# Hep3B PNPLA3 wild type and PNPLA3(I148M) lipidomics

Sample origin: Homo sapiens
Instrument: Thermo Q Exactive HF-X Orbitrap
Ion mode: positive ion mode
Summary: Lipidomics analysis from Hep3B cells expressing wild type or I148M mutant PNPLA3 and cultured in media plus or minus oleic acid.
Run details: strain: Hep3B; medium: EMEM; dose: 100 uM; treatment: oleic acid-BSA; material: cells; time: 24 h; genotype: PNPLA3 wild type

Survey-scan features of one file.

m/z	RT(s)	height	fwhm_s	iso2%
1052.710	709	3.0e6	9	-
852.574	709	1.8e6	18	-
831.571	709	1.3e6	12	-
784.653	709	1.0e6	5	-
678.507	709	8.7e5	11	-
302.789	709	7.8e5	13	-
691.547	709	7.5e5	12	-
538.519	709	7.3e5	4	-
910.633	709	5.6e5	7	-
746.491	710	1.7e6	19	-
740.639	710	1.1e6	17	-
862.623	710	9.6e5	22	-
748.535	710	7.4e5	8	-
830.567	712	2.3e6	23	-
710.561	712	1.3e6	8	-
1556.162	712	1.1e6	16	-
860.617	713	5.1e6	19	-
1495.144	713	1.8e6	11	-
784.518	713	1.8e6	8	-
570.547	713	1.6e6	9	-
743.605	713	1.2e6	18	-
856.582	713	1.1e6	14	-
1488.099	713	1.1e6	11	-
868.588	713	9.7e5	10	-
1563.205	713	1.2e6	11	-
765.525	713	7.1e5	10	-
743.503	713	6.9e5	8	-
1546.168	713	6.0e5	8	-
617.551	713	5.7e5	9	-
818.606	714	3.0e6	30	-
339.289	714	2.3e6	11	-
820.608	715	2.3e6	8	-
367.321	715	1.3e6	9	-
1518.146	715	1.2e6	11	-
227.070	715	1.1e6	57	-
1576.129	715	1.1e6	11	-
1525.193	715	9.1e5	15	-
807.637	716	1.7e6	11	-
341.305	716	8.6e5	12	-
685.205	716	8.5e5	11	-
1550.115	716	8.0e5	13	-
1511.082	716	5.2e5	6	-
625.519	717	4.2e6	7	-
819.610	717	1.9e6	28	-
1512.097	717	1.2e6	9	-
1557.169	717	1.1e6	12	-
1532.067	717	8.1e5	5	-
803.579	717	7.0e5	4	-
674.511	717	6.0e5	5	-
803.895	717	5.2e5	17	-
818.568	718	6.6e6	9	-
911.563	718	1.5e6	10	-
563.503	718	1.5e6	12	-
1539.117	718	1.5e6	10	-
684.203	718	1.1e6	27	-
1559.090	718	7.8e5	7	-
1554.148	718	6.7e5	14	-
633.529	718	5.9e5	7	-
930.607	719	3.7e6	6	-
653.550	719	2.6e6	7	-
913.579	719	1.6e6	6	-
848.555	719	8.6e5	31	-
1657.124	719	8.4e5	4	-
571.462	719	7.1e5	14	-
1582.178	719	6.0e5	8	-
686.202	719	5.7e5	19	-
1534.085	720	1.4e6	10	-
1577.133	720	9.7e5	11	-
814.612	720	7.0e5	17	-
816.622	720	6.1e5	18	-
700.607	720	5.2e5	26	-
1536.099	720	1.8e6	8	77
772.502	720	1.5e6	15	-
1560.101	720	1.0e6	10	94
627.535	721	5.2e6	10	-
651.535	721	1.7e6	10	-
1552.129	721	1.2e6	14	-
1564.125	721	9.9e5	8	-
1498.085	721	9.8e5	7	-
632.525	721	8.0e5	14	-
1500.093	721	6.3e5	13	-
1504.133	721	5.6e5	3	-
665.460	721	5.3e5	14	-
790.536	722	3.6e6	10	-
589.519	722	2.0e6	9	-
772.652	722	1.3e6	15	-
687.631	722	1.1e6	30	-
1579.152	722	9.1e5	12	-
759.615	722	5.6e5	13	-
703.655	722	5.4e5	27	-
724.528	723	7.7e6	8	11
1502.111	723	6.1e5	8	-
692.559	724	3.7e6	23	-
668.618	725	1.3e6	25	-
655.565	725	9.2e5	17	-
1522.080	725	8.9e5	9	-
541.450	725	5.3e5	21	-
713.656	726	3.2e6	10	15
658.510	726	1.5e6	62	-
1313.109	726	1.1e6	6	-
1332.081	726	1.0e6	8	-
1306.065	726	1.0e6	9	-
1344.081	726	6.3e5	7	-
695.646	726	5.9e5	5	-
502.498	727	3.8e6	6	-
613.519	727	3.0e6	7	-
582.557	727	2.7e6	8	-
1076.032	727	1.5e6	5	-
932.619	727	1.1e6	16	-
1124.979	727	1.1e6	8	33
1526.114	727	8.1e5	10	-
804.592	727	6.7e5	5	-
730.683	727	6.2e5	5	-
639.535	727	6.0e5	11	-
1501.102	727	5.9e5	8	-
264.269	727	3.5e6	7	-
716.558	727	3.0e6	32	-
576.476	727	2.6e6	9	-
699.604	727	1.1e6	33	-
282.279	727	1.1e6	10	-
880.591	727	7.8e5	5	-
890.657	727	7.7e5	8	-
1370.095	727	7.1e5	5	-
693.687	727	7.0e5	8	-
718.646	728	9.9e5	49	-
746.492	728	6.0e5	7	-
1345.085	728	5.1e5	4	-
864.575	729	2.2e6	9	-
802.561	729	1.0e6	17	-
582.509	729	7.9e5	15	-
767.628	729	5.6e5	14	-
717.561	730	1.2e6	22	-
600.468	730	1.2e6	49	-
644.494	730	1.1e6	61	-
496.421	730	8.8e5	28	-
776.545	731	6.6e6	12	14
591.534	731	1.5e6	11	-
848.617	731	1.4e6	22	-
658.541	731	1.2e6	9	-
584.473	731	1.1e6	47	-
708.610	731	5.9e5	18	-
918.607	732	3.2e6	7	27
641.550	732	3.2e6	5	14
665.599	732	1.4e6	32	-
540.447	732	1.1e6	28	-
587.465	732	8.4e5	17	-
663.496	732	7.2e5	5	-
683.657	732	6.9e5	28	-
719.608	732	5.2e5	15	-
901.580	733	1.3e6	6	22
887.636	733	1.0e6	16	-
246.101	733	8.0e5	53	-
338.341	733	5.7e5	17	-
833.654	734	6.5e5	12	-
682.654	734	2.6e6	29	-
570.458	734	2.1e6	31	-
723.602	734	1.9e6	22	-
274.274	734	1.7e6	21	-
702.652	734	1.2e6	56	-
688.521	734	8.4e5	33	-
790.589	734	6.0e5	15	-
886.633	735	1.7e6	15	-
628.499	735	1.0e6	30	-
313.321	735	6.5e5	29	-
695.645	735	5.5e5	11	-
730.683	735	5.0e5	5	-
665.655	736	2.1e6	25	-
745.657	736	2.0e6	14	-
742.574	736	1.2e6	17	-
572.525	736	9.3e5	6	-
860.541	736	7.0e5	10	-
608.525	736	6.1e5	11	-
681.651	737	5.0e6	39	-
844.585	737	2.4e6	9	24
614.484	737	2.0e6	38	-
683.609	737	1.6e6	27	-
482.405	737	1.3e6	30	-
707.605	737	1.2e6	21	-
512.416	737	9.6e5	35	-
613.480	737	7.3e5	8	-
452.395	737	5.4e5	25	-
686.628	738	4.0e6	33	-
526.432	738	1.7e6	53	-
729.661	738	1.5e6	14	-
657.593	738	1.3e6	28	-
702.536	738	1.3e6	60	-
438.379	738	7.4e5	34	-
725.688	738	5.1e5	11	-
666.602	739	7.8e5	25	-
352.246	739	5.7e5	14	-
707.491	739	5.7e5	17	-
821.585	740	9.1e5	12	-
828.622	740	5.1e5	5	-
667.614	741	1.8e6	31	-
586.517	741	1.2e6	9	-
556.442	741	1.2e6	34	-
684.612	741	9.0e5	26	-
692.524	741	5.9e5	8	-
833.587	741	4.4e6	34	-
577.519	741	2.1e6	13	-
784.501	741	5.4e5	4	-
858.597	742	4.5e6	5	-
882.598	742	3.1e6	4	-
718.574	743	6.6e6	17	19
856.582	743	6.3e6	4	-
603.534	743	2.0e6	8	-
828.575	743	1.3e6	6	-
820.621	743	1.2e6	4	-
872.557	743	1.1e6	3	-
632.525	743	6.9e5	4	-
781.592	743	5.5e5	4	-
564.535	744	2.3e6	11	-
772.526	744	2.1e6	4	-
744.589	744	2.1e6	7	-
915.595	744	1.3e6	3	-
778.606	744	1.0e6	3	-
795.571	745	7.3e6	17	-
932.622	745	4.7e6	5	-
728.786	745	4.6e6	4	-
655.566	745	4.3e6	5	-
1568.162	745	3.5e6	6	108
546.524	745	2.2e6	10	-
658.540	745	1.3e6	6	-
743.542	746	5.5e6	8	-
740.423	746	4.6e6	4	-
757.620	746	4.3e6	7	-
1594.176	746	3.9e6	7	89
1544.156	746	2.2e6	10	-
1517.135	746	2.2e6	4	89
729.776	746	2.0e6	4	-
734.206	747	2.1e6	5	-
798.540	747	1.9e6	7	-
1491.190	747	1.6e6	4	-
1529.134	748	3.3e6	13	-
1506.142	748	2.1e6	6	-
1542.144	748	2.0e6	5	-
767.776	749	5.0e6	11	-
755.476	749	4.8e6	16	-
889.580	749	3.3e6	6	-
1649.155	749	2.4e6	5	-
761.740	749	2.3e6	7	-
760.204	750	4.5e6	13	-
1151.865	750	2.6e6	8	-
761.987	750	2.5e6	10	-
779.558	750	1.9e6	5	-
1543.149	750	1.8e6	6	-
1138.861	750	1.4e6	8	-
1901.952	751	2.1e6	6	-
760.968	752	5.1e6	8	-
760.184	752	3.5e6	8	-
1528.129	752	3.1e6	12	-
1531.650	752	2.5e6	4	-
1900.453	752	2.2e6	7	-
1914.464	753	2.2e6	5	-
1913.963	753	2.0e6	4	-
214.466	754	4.7e6	11	-
651.535	755	5.5e6	7	-
771.574	755	2.1e6	9	-
799.602	755	1.3e6	3	-
692.523	757	6.6e6	7	-
760.713	757	2.7e6	8	-
1558.168	757	2.5e6	8	-
302.787	757	1.8e6	9	-
1581.160	758	3.2e6	9	-
1570.672	759	2.8e6	7	-
1178.382	759	2.0e6	7	-
781.176	760	6.1e6	12	-
794.112	760	5.8e6	13	-
787.007	760	3.9e6	9	-
1571.180	760	2.4e6	19	-
302.793	760	1.7e6	30	-
786.198	761	4.9e6	10	-
214.462	761	4.9e6	12	-
840.574	761	4.2e6	8	-
908.622	761	2.8e6	7	-
631.566	761	2.6e6	8	-
798.093	761	2.4e6	8	-
1622.212	763	1.6e6	9	-
1652.178	763	1.5e6	6	-
890.587	763	1.3e6	5	-
757.622	764	7.2e6	12	-
606.553	764	7.1e6	4	-
1436.071	764	4.9e6	5	-
865.579	764	3.9e6	6	-
740.520	764	2.1e6	8	-
757.558	764	1.9e6	14	-
820.585	765	7.4e6	9	-
814.560	765	3.5e6	10	-
824.557	765	1.7e6	14	-
1528.124	765	1.6e6	4	-
786.208	767	2.4e6	10	-
1000.901	767	2.2e6	4	-
1623.214	767	1.3e6	9	-
891.595	767	1.2e6	5	-
788.015	767	1.2e6	9	-
985.881	768	6.6e6	5	-
1889.914	768	1.8e6	4	-
1570.177	769	2.3e6	23	-
963.905	770	4.2e6	6	-
1881.401	770	1.4e6	6	-
764.543	771	6.5e6	10	-
1596.194	771	4.6e6	16	58
1510.084	771	2.4e6	5	-
1902.918	771	1.1e6	4	-
744.923	772	1.5e6	8	-
738.654	773	4.7e6	8	-
750.525	773	4.4e6	4	-
773.588	773	1.6e6	10	-
765.547	774	3.1e6	10	-
665.655	774	8.4e5	8	-
1534.098	775	2.5e6	5	-
302.790	775	1.1e6	16	-
786.421	775	9.8e5	12	-
800.615	776	3.8e6	10	-
1001.905	776	1.7e6	8	-
839.625	776	1.4e6	15	-
1005.856	776	1.4e6	10	-
1908.883	776	1.2e6	7	-
579.535	776	1.0e6	6	-
1562.115	777	5.8e6	10	54
1578.148	778	4.4e6	9	80
963.906	779	5.4e6	9	-
1931.384	779	1.8e6	4	-
1920.381	779	1.6e6	5	-
1929.397	779	1.3e6	5	-
1929.897	779	1.3e6	6	-
908.622	779	9.6e5	15	-
341.305	779	8.7e5	11	-
801.619	780	2.0e6	9	-
775.834	780	2.0e6	8	-
1919.878	780	1.4e6	4	-
1502.114	780	1.1e6	15	-
852.508	780	1.0e6	6	-
534.525	780	9.8e5	8	-
762.368	780	4.4e6	8	-
774.815	780	4.2e6	8	-
763.357	780	2.1e6	8	-
806.506	780	2.0e6	6	-
783.638	781	9.0e5	14	-
1586.128	781	8.4e5	7	-
1486.085	782	2.2e6	10	-
1551.130	782	1.4e6	10	-
934.636	782	1.3e6	6	-
578.522	782	1.0e6	10	-
1589.134	782	8.1e5	7	-
828.574	783	1.6e6	10	-
1542.141	783	1.1e6	10	-
653.549	784	3.1e6	9	-
787.672	784	2.2e6	20	-
1576.144	784	1.8e6	16	-
703.575	784	1.4e6	63	-
732.588	784	1.4e6	7	-
786.734	784	1.4e6	14	-
1605.167	784	1.2e6	10	-
965.912	784	8.5e5	4	-
748.625	784	8.5e5	4	-
721.550	784	8.1e5	9	-
1584.115	785	1.6e6	9	-
786.491	785	1.5e6	19	-
385.274	785	1.1e6	8	-
1552.127	785	1.0e6	17	-
751.595	785	8.2e5	9	-
774.560	785	7.9e5	7	-
658.541	786	4.6e6	11	-
733.622	786	3.4e6	14	-
760.520	786	1.9e6	14	-
550.629	787	1.4e6	13	-
888.648	787	1.1e6	16	-
1603.162	787	5.3e5	7	-
832.583	787	3.7e6	21	-
754.616	787	1.9e6	42	-
214.464	787	1.4e6	11	-
786.467	787	1.1e6	14	-
1449.087	787	1.1e6	8	63
1599.212	787	9.9e5	14	-
824.556	788	3.8e6	23	-
339.289	788	3.2e6	10	-
689.511	788	3.0e6	8	-
815.626	788	2.9e6	47	-
866.590	788	2.2e6	11	-
705.486	788	1.9e6	8	-
737.579	788	1.5e6	9	-
799.545	788	1.5e6	9	-
734.628	788	1.2e6	15	-
858.597	788	8.4e5	15	-
776.571	788	7.3e5	9	-
667.529	789	2.5e6	9	-
1475.107	789	1.5e6	8	64
804.621	789	1.0e6	22	-
798.093	789	7.8e5	14	-
1549.188	789	6.3e5	6	-
1569.162	789	5.7e5	16	-
786.759	790	8.0e5	10	-
1553.136	790	7.7e5	13	-
644.494	791	1.2e6	21	-
1506.140	791	1.0e6	9	-
1515.116	791	9.0e5	8	-
838.558	791	7.9e5	27	-
848.556	791	6.8e5	8	-
738.649	791	5.8e5	7	-
